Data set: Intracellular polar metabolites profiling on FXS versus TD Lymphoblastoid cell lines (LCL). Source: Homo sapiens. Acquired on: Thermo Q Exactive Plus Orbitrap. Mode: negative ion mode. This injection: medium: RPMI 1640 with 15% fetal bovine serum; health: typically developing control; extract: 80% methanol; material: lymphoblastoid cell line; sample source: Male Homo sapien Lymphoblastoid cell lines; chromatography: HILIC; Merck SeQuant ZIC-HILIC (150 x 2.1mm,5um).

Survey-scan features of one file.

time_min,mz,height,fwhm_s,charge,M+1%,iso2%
7.75,93.033,1.2e6,13,-,-,-
7.75,109.039,1.2e6,7,-,-,-
7.78,94.979,1.5e6,14,-,-,-
7.78,132.056,1.1e6,7,-,-,-
7.78,131.035,5.2e5,7,-,-,-
7.80,118.050,1.6e6,13,1,5,-
7.80,75.007,5.6e5,24,-,-,-
7.83,130.086,6.3e5,57,-,-,-
7.85,195.050,2.7e6,11,1,6,-
7.85,129.091,1.3e6,13,-,-,-
7.85,98.966,8.9e5,13,-,-,-
7.87,89.023,1.2e7,10,-,-,-
7.87,106.040,7.2e6,6,1,6,3
7.87,107.035,4.0e6,6,1,5,-
7.87,132.056,2.1e6,6,1,7,-
7.87,109.039,2.0e6,10,-,-,-
7.87,145.051,1.9e6,7,-,-,-
7.87,83.024,1.5e6,20,1,3,-
7.87,123.044,1.1e6,34,-,-,-
7.87,131.035,1.0e6,6,-,-,-
7.87,148.051,8.3e5,7,-,-,-
7.87,91.029,8.1e5,7,-,-,-
7.87,136.051,7.9e5,6,-,-,-
7.87,122.035,7.6e5,7,-,-,-
7.87,163.062,7.5e5,6,-,-,-
7.87,139.984,7.5e5,14,-,-,-
7.87,134.035,7.4e5,7,-,-,-
7.87,92.024,7.3e5,6,-,-,-
7.87,121.051,7.1e5,6,-,-,-
7.87,171.067,6.7e5,6,-,-,-
7.87,157.051,6.6e5,6,-,-,-
7.87,120.056,6.3e5,6,-,-,-
7.87,133.051,6.1e5,6,-,-,-
7.87,118.040,5.8e5,6,-,-,-
7.87,165.040,5.8e5,13,-,-,-
7.87,186.078,5.4e5,6,-,-,-
7.87,159.067,5.0e5,7,-,-,-
7.87,175.062,4.9e5,6,-,-,-
7.87,124.050,4.7e5,7,-,-,-
7.87,150.066,4.6e5,6,-,-,-
7.87,105.045,4.3e5,7,-,-,-
7.90,130.050,5.4e6,11,1,6,-
7.90,154.061,1.1e6,17,1,7,8
7.92,89.023,7.4e6,6,-,-,-
7.92,88.039,3.8e6,7,-,-,-
7.92,310.115,9.7e5,10,1,12,2
7.92,171.006,7.1e5,13,-,-,-
7.93,367.106,1.2e6,19,1,14,4
7.93,318.096,5.1e5,11,1,11,2
7.95,84.008,5.8e5,20,-,-,-
7.97,114.055,7.3e5,7,-,-,-
7.97,179.055,6.2e5,17,1,6,-
8.02,113.023,4.6e5,27,-,-,-
8.02,346.056,1.3e6,10,1,11,2
8.07,168.042,4.4e5,11,-,-,-
8.09,128.034,1.7e6,7,-,-,-
8.09,127.050,1.4e6,6,-,-,-
8.09,109.040,1.3e6,9,-,-,-
8.09,93.033,1.2e6,13,-,-,-
8.09,325.126,1.2e6,7,1,13,2
8.09,271.004,1.0e6,20,-,-,-
8.09,83.024,7.6e5,4,-,-,-
8.11,79.956,7.2e5,7,-,-,-
8.14,131.045,5.3e5,4,-,-,-
8.16,165.018,3.0e6,13,1,9,-
8.16,121.028,1.5e6,17,1,9,-
8.16,126.010,4.7e5,7,-,-,-
8.16,540.055,1.6e6,11,1,17,4
8.16,662.103,1.1e6,11,1,28,7
8.18,145.061,4.1e7,14,1,6,-
8.18,218.067,3.2e6,11,1,10,-
8.18,127.050,2.1e6,6,1,6,-
8.18,108.011,4.7e5,16,-,-,-
8.21,124.006,7.0e7,14,1,2,4
8.21,83.024,1.6e6,16,-,-,-
8.21,109.039,1.5e6,11,1,5,-
8.21,121.040,7.8e5,13,1,6,-
8.21,82.028,7.6e5,17,-,-,-
8.21,122.035,6.4e5,21,-,-,-
8.21,136.050,6.4e5,9,-,-,-
8.21,84.008,5.6e5,6,-,-,-
8.21,125.006,5.4e5,14,-,-,-
8.21,131.035,5.4e5,9,-,-,-
8.21,108.019,5.0e5,13,-,-,-
8.23,249.022,2.5e6,11,-,-,-
8.23,79.956,9.2e5,7,-,-,-
8.23,114.055,7.4e5,23,-,-,-
8.23,143.107,6.1e5,21,-,-,-
8.25,127.050,1.6e6,7,-,-,-
8.25,129.091,1.4e6,30,-,-,-
8.25,93.033,1.1e6,9,-,-,-
8.25,124.002,4.8e5,11,-,-,-
8.28,113.034,1.1e6,7,1,5,29
8.30,114.018,7.7e5,13,-,-,-
8.30,121.040,5.5e5,50,-,-,-
8.33,131.045,9.4e6,11,1,5,2
8.33,106.040,4.8e6,21,-,-,-
8.33,145.051,1.3e6,20,-,-,-
8.33,148.051,6.3e5,19,-,-,-
8.33,136.051,5.4e5,11,-,-,-
8.33,466.124,3.4e6,10,1,16,3
8.33,341.109,5.2e5,12,1,16,-
8.37,161.045,1.9e6,10,1,7,-
8.37,146.045,1.1e6,4,-,-,-
8.40,188.056,3.0e6,10,1,8,-
8.40,93.033,1.2e6,7,-,-,-
8.43,431.092,1.6e6,14,1,14,8
8.45,109.039,1.2e6,9,-,-,-
8.45,204.051,4.8e5,11,1,9,-
8.52,306.077,3.8e7,12,1,10,4
8.52,272.089,5.0e5,11,1,13,-
8.52,328.059,4.8e5,13,-,-,-
8.54,146.045,1.1e8,6,-,-,-
8.54,286.061,1.7e6,10,1,8,8
8.54,143.107,5.5e5,20,-,-,-
8.56,132.029,4.3e5,4,-,-,-
8.59,74.023,2.6e6,14,1,2,-
8.59,94.979,2.3e6,48,-,-,-
8.59,84.008,6.1e5,27,-,-,-
8.61,104.034,8.7e5,8,-,-,-
8.61,168.027,6.0e5,13,-,-,-
8.62,315.081,7.5e5,10,1,11,-
8.64,146.045,1.6e8,7,1,6,1
8.64,102.055,1.2e7,11,1,4,1
8.64,106.040,7.1e6,6,-,-,-
8.64,89.023,5.1e6,24,-,-,-
8.64,174.040,2.9e6,6,-,-,-
8.64,132.056,1.8e6,6,-,-,-
8.64,145.051,1.8e6,6,1,17,-
8.64,83.024,1.1e6,6,-,-,-
8.64,78.958,9.7e5,4,-,-,-
8.64,131.035,9.4e5,6,-,-,-
8.64,134.035,6.8e5,4,-,-,-
8.64,118.040,6.4e5,6,-,-,-
8.64,147.042,5.7e5,13,-,-,-
8.64,120.056,5.5e5,6,-,-,-
8.64,186.078,5.2e5,6,-,-,-
8.66,128.034,2.5e7,13,1,6,2
8.66,115.075,3.2e6,77,-,-,-
8.66,214.048,1.7e6,10,1,5,-
8.66,329.112,5.9e5,8,1,10,-
8.68,88.039,2.8e6,7,-,-,-
8.68,129.091,1.4e6,46,-,-,-
8.68,93.033,1.1e6,7,-,-,-
8.68,154.027,5.7e5,13,-,-,-
8.71,96.968,4.6e6,13,-,-,-
8.71,115.002,6.4e5,6,-,-,-
8.71,122.984,4.3e5,14,-,-,-
8.71,244.059,3.5e6,12,1,6,-
8.73,182.058,2.7e6,14,1,6,-
8.73,94.979,2.3e6,46,-,-,-
8.73,78.958,1.5e6,9,-,-,-
8.73,228.064,7.7e5,13,1,9,-
8.73,168.042,6.6e5,13,-,-,-
8.73,98.023,4.9e5,134,-,-,-
8.75,112.039,4.5e5,10,-,-,-
8.78,88.039,4.6e6,6,1,3,-
8.78,114.018,5.3e5,11,-,-,-
8.80,132.029,5.0e7,13,1,5,-
8.80,109.039,8.2e5,6,-,-,-
8.80,114.055,6.4e5,6,-,-,-
8.80,91.029,4.7e5,11,-,-,-
8.82,89.023,4.3e6,6,-,-,-
8.85,287.050,5.1e5,9,1,10,2
8.87,93.033,1.1e6,9,-,-,-
8.90,89.023,4.4e6,14,-,-,-
8.90,130.086,4.7e5,33,1,8,-
8.92,426.023,1.8e6,12,1,12,-
8.94,106.040,5.4e6,20,-,-,-
8.94,107.035,3.0e6,24,-,-,-
8.94,109.039,1.5e6,6,-,-,-
8.94,132.056,1.2e6,17,-,-,-
8.94,83.024,1.1e6,13,-,-,-
8.94,131.035,7.6e5,6,-,-,-
8.94,136.051,6.5e5,6,-,-,-
8.94,91.029,5.9e5,6,-,-,-
8.97,112.039,1.4e6,16,1,6,-
8.97,147.029,1.0e6,6,-,-,-
8.97,190.017,6.9e5,14,-,-,-
8.99,166.014,4.7e5,12,-,-,-
9.04,109.039,1.2e6,25,-,-,-
9.04,93.033,1.1e6,28,-,-,-
9.04,129.018,4.9e5,15,1,8,-
9.09,606.075,9.2e6,9,1,21,5
9.09,147.029,3.1e6,9,1,5,-
9.09,117.018,1.8e6,12,1,4,-
9.09,73.028,4.6e5,68,-,-,-
9.11,302.534,5.8e5,10,2,18,-
9.12,338.989,5.8e5,6,1,8,5
9.14,168.990,8.8e5,10,1,4,-
9.14,202.072,4.9e5,16,1,11,-
9.21,89.023,3.2e6,4,-,-,-
9.21,91.029,5.1e5,4,-,-,-
9.31,145.013,3.5e6,9,1,6,-
9.31,106.040,2.8e6,9,-,-,-
9.31,101.023,1.6e6,10,1,5,-
9.33,78.958,1.0e6,4,-,-,-
9.36,140.011,8.4e5,10,-,-,-
9.38,115.075,3.1e6,39,-,-,-
9.40,98.973,5.8e5,6,-,-,-
9.43,107.035,5.2e6,4,1,5,-
9.43,132.056,2.3e6,6,1,7,-
9.43,145.051,2.1e6,6,1,7,-
9.43,109.039,1.8e6,6,1,5,-
9.43,131.035,1.4e6,6,-,-,-
9.43,148.051,9.0e5,6,-,-,-
9.43,122.035,8.6e5,6,-,-,-
9.43,157.051,8.1e5,6,-,-,-
9.43,133.051,8.1e5,4,-,-,-
9.43,171.067,7.8e5,6,-,-,-
9.43,130.040,7.8e5,4,-,-,-
9.43,134.035,7.2e5,6,-,-,-
9.43,120.056,6.9e5,6,-,-,-
9.43,159.067,6.2e5,6,-,-,-
9.43,121.051,6.2e5,13,-,-,-
9.43,90.008,5.7e5,6,-,-,-
9.43,175.062,5.5e5,4,-,-,-
9.43,92.024,5.4e5,13,-,-,-
9.43,105.045,5.2e5,4,-,-,-
9.43,186.078,4.9e5,6,-,-,-
9.43,150.066,4.9e5,6,-,-,-
9.43,108.019,4.3e5,6,-,-,-
9.45,512.823,1.2e6,16,-,-,-
9.48,96.968,1.0e8,9,1,0,-
9.48,194.946,4.6e7,13,1,0,2
9.48,176.935,2.5e7,13,1,0,1
9.48,292.924,5.0e6,13,1,1,-
9.48,103.002,7.4e5,12,-,-,-
9.48,334.880,4.8e5,17,-,-,-
9.50,78.958,2.5e7,10,-,-,-
9.50,414.846,2.5e6,13,1,5,2
9.50,158.924,1.1e6,13,-,-,-
9.50,216.928,6.4e5,16,-,-,-
9.50,91.029,4.8e5,6,-,-,-
9.50,259.023,4.6e5,11,-,-,-
9.52,134.016,8.9e5,6,-,-,-
9.55,115.075,3.2e6,76,-,-,-
9.55,94.979,1.3e6,9,-,-,-
9.55,314.906,6.2e5,19,-,-,-
9.55,333.060,5.4e5,10,1,9,5
9.57,123.044,1.2e6,81,-,-,-
9.57,132.029,5.9e5,17,1,10,-
9.60,96.968,7.3e7,10,-,-,-
9.60,78.958,1.7e7,9,-,-,-
9.60,106.040,6.8e6,6,1,6,-
9.60,115.002,5.6e6,7,-,-,-
9.60,109.039,2.2e6,6,-,-,-
9.60,92.024,9.0e5,6,-,-,-
9.60,122.035,7.3e5,4,-,-,-
9.60,136.050,7.2e5,6,-,-,-
9.60,131.035,6.9e5,6,-,-,-
9.60,134.035,6.8e5,6,-,-,-
9.60,163.062,6.1e5,6,-,-,-
9.60,107.024,5.5e5,4,-,-,-
9.60,82.040,5.4e5,6,-,-,-
9.60,108.019,4.8e5,4,-,-,-
9.60,124.050,4.7e5,6,-,-,-
9.60,133.051,4.6e5,4,-,-,-
9.60,95.024,4.5e5,6,-,-,-
9.60,81.044,4.3e5,7,-,-,-
9.62,275.022,6.0e5,7,1,9,2
9.64,133.013,7.8e7,13,1,5,1
9.64,179.055,1.1e7,13,1,6,1
9.64,89.023,4.7e6,40,-,-,-
9.64,114.055,7.7e5,54,-,-,-
9.64,225.061,7.3e5,12,1,8,-
9.64,88.039,6.5e5,26,-,-,-
9.67,168.990,2.5e6,10,1,4,-
9.67,129.091,1.4e6,23,-,-,-
9.67,266.968,4.6e5,10,-,-,-
9.67,161.045,4.6e5,17,-,-,-
9.74,263.476,1.1e6,12,2,23,-
9.74,426.023,8.0e5,12,1,12,-
9.76,505.989,1.8e7,12,1,12,3
9.77,527.958,2.4e6,13,1,25,15
9.79,78.958,6.2e6,13,-,-,-
9.79,93.033,1.1e6,35,-,-,-
9.79,545.969,5.2e5,13,1,24,15
9.84,132.056,9.0e5,9,-,-,-
9.84,131.035,4.5e5,6,-,-,-
9.86,84.008,5.5e5,28,-,-,-
9.88,421.066,5.2e5,12,1,15,5
9.91,88.039,5.0e5,6,-,-,-
9.91,565.049,8.0e6,12,-,-,-
9.93,96.968,1.4e7,13,1,0,-
9.93,134.046,2.6e6,25,1,5,-
9.93,402.995,2.3e6,13,1,10,3
9.93,94.979,1.2e6,16,-,-,-
9.96,566.052,1.3e6,13,1,28,5
9.96,132.056,8.4e5,12,-,-,-
10.15,175.035,6.0e5,10,1,6,-
10.15,96.959,4.6e5,32,-,-,-
10.18,129.091,1.4e6,45,-,-,-
10.18,109.040,1.1e6,33,-,-,-
10.18,132.056,1.1e6,31,-,-,-
10.27,184.985,1.4e6,16,-,-,-
10.27,421.066,6.2e5,12,1,14,3
10.37,93.033,1.1e6,10,-,-,-
10.42,109.039,9.1e5,6,-,-,-
10.49,131.035,4.8e5,15,-,-,-
10.49,91.029,4.4e5,12,-,-,-
10.52,106.040,4.0e6,7,-,-,-
10.52,109.040,1.1e6,12,-,-,-
10.52,168.980,8.7e5,12,1,3,5
10.59,106.040,2.7e6,9,-,-,-
10.66,166.974,6.0e5,10,-,-,-
10.69,88.987,1.2e6,12,1,2,-
10.71,129.091,1.3e6,15,-,-,-
10.76,96.959,6.5e6,7,-,-,-
10.76,106.040,5.0e6,13,-,-,-
10.76,109.039,1.5e6,9,-,-,-
10.76,91.029,6.3e5,6,-,-,-
10.76,136.051,6.1e5,9,-,-,-
10.76,611.146,3.0e6,10,1,25,10
10.76,305.069,8.9e5,10,2,20,-
10.78,482.962,4.1e6,13,1,11,3
10.78,504.931,6.7e5,13,1,23,15
10.83,128.034,6.0e5,26,1,7,-
10.83,194.936,5.5e5,17,-,-,-
10.86,93.033,1.1e6,7,-,-,-
10.86,136.050,4.5e5,4,-,-,-
10.88,96.959,1.8e7,10,1,0,5
10.88,138.970,4.6e5,13,-,-,-
10.91,194.927,7.1e6,10,-,-,-
10.91,129.091,1.3e6,51,-,-,-
10.91,196.923,6.1e5,10,-,-,-
10.93,173.008,1.5e6,6,-,-,-
10.93,91.029,4.6e5,4,-,-,-
10.95,89.023,2.9e6,57,-,-,-
10.95,93.033,1.0e6,9,-,-,-
10.95,84.008,5.4e5,112,-,-,-
10.95,114.055,4.6e5,12,-,-,-
10.98,106.040,5.2e6,17,-,-,-
10.98,107.035,3.1e6,23,1,4,-
10.98,109.039,1.6e6,13,1,5,-
10.98,145.051,1.4e6,15,1,8,2
10.98,132.056,1.4e6,23,-,-,-
10.98,131.035,7.6e5,22,-,-,-
10.98,148.051,7.1e5,25,1,7,-
10.98,122.035,6.8e5,25,-,-,-
10.98,136.051,6.8e5,9,-,-,-
10.98,128.034,5.8e5,12,1,7,-
10.98,92.024,5.8e5,23,-,-,-
10.98,163.062,5.7e5,34,-,-,-
10.98,134.035,5.7e5,22,1,6,-
10.98,121.051,5.0e5,34,-,-,-
10.98,157.051,5.0e5,13,-,-,-
10.98,171.067,4.8e5,15,-,-,-
10.98,118.040,4.7e5,32,-,-,-
10.98,98.023,4.6e5,61,-,-,-
10.98,159.067,4.6e5,13,-,-,-
11.03,173.008,2.3e6,9,1,8,-
11.03,129.018,1.1e6,12,1,5,-
11.03,85.028,4.6e5,15,-,-,-
11.10,338.989,1.3e6,16,-,-,-
11.10,481.978,9.7e5,15,1,10,3
11.10,136.051,4.6e5,6,-,-,-
11.12,191.019,2.4e7,26,1,7,1
11.12,111.008,1.5e6,22,1,6,-
11.17,131.035,4.6e5,9,-,-,-
11.29,109.040,9.9e5,16,-,-,-
11.39,132.056,9.2e5,20,-,-,-
11.39,131.035,4.7e5,6,-,-,-
11.39,91.029,4.5e5,6,-,-,-
11.59,131.035,4.4e5,10,-,-,-
11.68,109.040,7.4e5,7,-,-,-
11.71,93.033,1.1e6,53,-,-,-
11.76,106.040,2.3e6,7,-,-,-
11.76,521.984,7.2e5,17,1,12,4
11.85,106.040,5.4e6,6,-,-,-
11.85,136.051,6.3e5,9,1,7,-
11.85,98.023,4.8e5,37,-,-,-
11.85,130.040,4.3e5,9,-,-,-
11.90,115.075,3.1e6,124,-,-,-
11.90,89.023,2.5e6,29,-,-,-
11.90,129.091,1.3e6,18,-,-,-
12.05,109.040,1.7e6,25,-,-,-
12.05,132.056,1.2e6,15,1,9,-
12.05,131.035,7.3e5,15,-,-,-
12.05,122.035,7.3e5,15,-,-,-
12.05,136.051,7.1e5,12,-,-,-
12.05,91.029,6.0e5,4,-,-,-
12.05,133.051,4.5e5,15,-,-,-
12.07,92.024,5.7e5,7,-,-,-
12.15,129.091,1.3e6,18,-,-,-
12.32,93.033,1.1e6,20,-,-,-
12.37,106.040,3.7e6,22,-,-,-
12.37,89.023,2.3e6,41,-,-,-
12.37,109.040,1.2e6,13,-,-,-
12.37,132.056,1.0e6,18,1,8,-
12.37,131.035,4.9e5,22,1,5,-
12.37,136.051,4.6e5,9,-,-,-
12.54,129.091,1.3e6,25,-,-,-
12.54,109.040,1.1e6,16,-,-,-
12.59,320.063,9.1e6,9,1,13,3
12.59,302.052,2.6e6,9,1,13,2
12.59,240.051,4.9e5,9,1,11,1
12.76,116.927,4.9e5,15,-,-,-
12.88,115.075,2.9e6,10,-,-,-
12.90,132.056,9.4e5,12,-,-,-
